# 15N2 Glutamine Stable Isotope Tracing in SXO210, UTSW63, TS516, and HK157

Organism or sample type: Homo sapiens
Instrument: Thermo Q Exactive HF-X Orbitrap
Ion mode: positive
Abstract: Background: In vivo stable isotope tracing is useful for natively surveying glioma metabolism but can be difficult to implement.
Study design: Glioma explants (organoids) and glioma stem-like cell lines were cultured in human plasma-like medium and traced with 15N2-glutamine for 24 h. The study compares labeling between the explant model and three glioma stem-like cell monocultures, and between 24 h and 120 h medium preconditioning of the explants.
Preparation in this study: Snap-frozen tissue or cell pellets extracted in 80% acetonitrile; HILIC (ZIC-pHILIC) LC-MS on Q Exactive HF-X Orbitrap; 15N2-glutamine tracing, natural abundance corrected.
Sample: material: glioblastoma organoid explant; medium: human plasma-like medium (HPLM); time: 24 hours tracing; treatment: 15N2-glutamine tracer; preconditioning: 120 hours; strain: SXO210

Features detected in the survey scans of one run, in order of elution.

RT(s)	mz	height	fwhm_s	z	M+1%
400	140.002	1.2e6	53	-	-
400	104.071	5.7e5	36	-	-
400	355.069	1.3e5	37	-	-
400	255.065	1.2e5	7	-	-
400	185.021	1.2e5	15	-	-
400	157.097	1.1e5	8	-	-
400	205.998	1.0e5	16	-	-
400	159.113	9.6e4	8	-	-
400	176.008	7.9e4	6	-	-
400	335.105	7.2e4	9	-	-
400	427.223	6.7e4	12	-	-
400	200.027	5.9e4	9	-	-
400	156.042	5.0e4	12	-	-
400	214.038	4.8e4	8	-	-
400	371.120	4.7e4	12	-	-
400	102.066	4.3e4	17	-	-
400	482.404	4.0e4	14	-	-
400	453.238	3.8e4	7	-	-
400	77.805	3.6e4	17	-	-
400	231.133	3.4e4	14	-	-
401	116.064	1.8e5	8	-	-
401	116.077	1.6e5	8	-	-
401	166.051	1.2e5	23	-	-
401	123.079	8.1e4	9	-	-
401	248.169	8.0e4	6	-	-
401	162.050	6.7e4	6	-	-
401	98.060	6.4e4	14	-	-
401	124.025	4.3e4	16	-	-
401	81.988	4.0e4	43	-	-
402	118.090	8.5e4	15	-	-
402	235.913	6.5e4	23	-	-
402	98.071	4.7e4	27	-	-
402	85.028	4.4e4	8	-	-
402	212.153	4.4e4	14	-	-
402	266.922	3.7e4	9	-	-
403	181.033	9.3e4	19	-	-
403	188.175	7.2e4	23	-	-
403	118.111	6.7e4	13	-	-
403	246.997	6.1e4	17	-	-
403	235.080	5.4e4	15	-	-
403	452.320	3.2e4	9	-	-
405	241.154	1.1e5	12	-	-
405	212.101	1.0e5	24	-	-
405	236.944	3.3e4	7	-	-
406	203.139	7.4e5	9	1	7
406	72.081	1.7e5	5	-	-
406	283.069	1.4e5	9	-	-
406	299.043	1.1e5	10	-	-
406	186.073	4.1e4	7	-	-
407	106.086	5.1e5	20	-	-
407	261.087	4.8e5	8	-	-
407	118.089	1.1e5	8	-	-
407	143.068	5.8e4	5	-	-
408	164.092	5.6e5	10	1	6
408	97.076	4.3e5	40	-	-
408	277.061	2.5e5	8	-	-
408	101.071	2.0e5	53	-	-
408	87.055	7.4e4	56	-	-
408	354.284	7.0e4	34	-	-
408	146.081	6.6e4	17	-	-
408	113.090	3.5e4	9	-	-
409	165.051	1.2e6	21	-	-
409	171.113	1.1e6	7	-	-
409	297.158	1.7e5	7	-	-
409	109.076	1.4e5	12	-	-
409	270.148	1.4e5	21	-	-
409	184.920	1.3e5	32	-	-
409	86.071	1.1e5	10	-	-
409	141.066	8.0e4	6	-	-
409	131.118	5.3e4	9	-	-
409	294.929	5.2e4	23	-	-
409	132.065	5.2e4	8	-	-
409	240.065	5.0e4	7	-	-
409	155.154	4.0e4	6	-	-
409	202.969	3.6e4	6	-	-
409	313.113	3.5e4	9	-	-
409	76.076	3.4e4	9	-	-
410	144.927	1.3e6	35	-	-
410	199.039	3.8e5	44	-	-
410	178.107	2.7e5	7	-	-
410	164.128	2.0e5	14	-	-
410	207.992	1.0e5	26	-	-
410	195.031	1.0e5	8	-	-
410	246.206	7.0e4	23	-	-
412	262.981	4.2e5	21	-	-
413	199.001	3.4e5	45	-	-
413	120.102	3.3e5	10	-	-
413	200.023	1.9e5	20	-	-
413	90.055	1.8e5	42	-	-
414	79.990	4.8e5	69	-	-
414	278.954	2.8e5	8	-	-
414	369.121	1.5e5	9	-	-
415	162.657	7.4e5	8	-	-
415	222.055	7.1e5	53	-	-
415	161.571	7.0e5	10	-	-
415	154.005	4.8e5	29	-	-
415	182.031	3.2e5	36	-	-
416	163.109	1.3e6	8	-	-
416	222.004	5.0e5	15	-	-
416	184.094	4.8e5	10	-	-
416	85.028	4.4e5	11	-	-
416	161.546	2.6e5	7	-	-
416	328.160	2.5e5	16	-	-
416	302.974	2.1e5	9	-	-
416	403.179	1.8e5	23	-	-
417	225.204	6.6e5	11	-	-
418	160.901	1.1e6	35	-	-
418	208.990	6.9e5	63	-	-
418	206.077	2.1e5	11	-	-
418	266.865	1.7e5	20	-	-
420	225.206	9.6e5	10	-	-
420	78.956	4.8e5	80	-	-
420	86.096	3.0e5	13	-	-
420	77.805	1.9e5	11	-	-
421	402.178	4.3e5	65	-	-
421	94.930	2.4e5	65	-	-
421	300.469	2.4e5	13	-	-
421	114.073	1.9e5	24	-	-
421	77.862	1.8e5	17	-	-
422	165.054	5.8e5	10	-	-
423	136.076	9.3e5	7	-	-
423	91.054	5.2e5	26	-	-
423	147.117	3.1e5	7	-	-
423	123.044	3.0e5	10	-	-
424	103.828	2.8e5	11	-	-
424	105.042	2.0e5	10	-	-
425	105.104	6.8e5	15	-	-
425	104.992	2.5e5	21	-	-
425	77.851	8.2e4	10	-	-
427	148.114	1.3e6	15	-	-
428	226.044	2.1e5	9	-	-
428	430.088	2.1e5	7	-	-
428	149.128	1.5e5	7	-	-
428	373.097	1.2e5	9	-	-
429	96.044	1.3e5	8	-	-
429	70.065	9.2e4	17	-	-
430	149.129	1.1e5	6	-	-
430	162.899	7.3e4	9	-	-
431	136.021	1.8e5	10	-	-
431	123.079	8.9e4	14	-	-
431	248.170	6.9e4	7	-	-
431	84.081	6.8e4	9	-	-
432	122.084	2.7e5	9	-	-
432	80.049	1.4e5	20	-	-
432	304.899	1.1e5	24	-	-
432	159.113	8.4e4	15	-	-
432	82.053	6.9e4	22	-	-
432	117.066	6.3e4	22	-	-
433	104.087	1.3e6	6	-	-
433	239.095	2.2e5	46	-	-
433	289.088	9.6e4	7	-	-
433	383.217	6.9e4	20	-	-
435	230.139	2.9e5	32	-	-
435	233.914	1.2e5	9	-	-
435	208.169	9.3e4	13	-	-
435	170.096	7.7e4	15	-	-
435	127.050	6.3e4	16	-	-
436	144.982	1.2e6	15	-	-
436	81.045	1.6e5	29	-	-
436	198.974	9.6e4	8	-	-
436	210.997	8.3e4	13	-	-
436	404.176	8.1e4	10	-	-
436	86.071	5.6e4	15	-	-
436	266.172	3.8e4	14	-	-
437	122.056	2.0e5	22	-	-
437	226.180	1.2e5	17	-	-
437	231.023	1.0e5	20	-	-
437	322.077	8.3e4	21	-	-
437	213.159	7.8e4	22	-	-
437	278.903	5.9e4	16	-	-
437	182.084	5.6e4	12	-	-
438	101.071	2.2e5	27	-	-
438	186.123	2.0e5	21	-	-
438	113.071	1.3e5	15	-	-
438	89.071	1.3e5	20	-	-
438	207.124	1.2e5	10	-	-
438	284.134	9.2e4	16	-	-
438	235.913	8.9e4	20	-	-
438	120.102	8.4e4	9	-	-
438	155.010	7.6e4	8	-	-
438	72.045	7.5e4	22	-	-
438	92.071	7.3e4	12	-	-
438	336.193	7.0e4	15	-	-
438	239.106	6.8e4	17	-	-
438	270.147	5.8e4	16	-	-
438	231.133	4.5e4	14	-	-
438	195.031	4.3e4	15	-	-
438	213.094	3.8e4	14	-	-
438	261.108	3.7e4	8	-	-
439	122.106	1.8e5	16	-	-
439	213.123	6.9e4	18	-	-
439	143.081	4.7e4	12	-	-
439	196.118	4.4e4	16	-	-
439	197.000	4.3e4	10	-	-
440	322.909	1.5e5	18	-	-
440	371.112	6.2e4	5	-	-
440	396.842	4.2e4	12	-	-
442	130.086	9.2e4	15	-	-
443	171.112	8.6e5	16	-	-
443	146.980	6.8e5	29	1	4
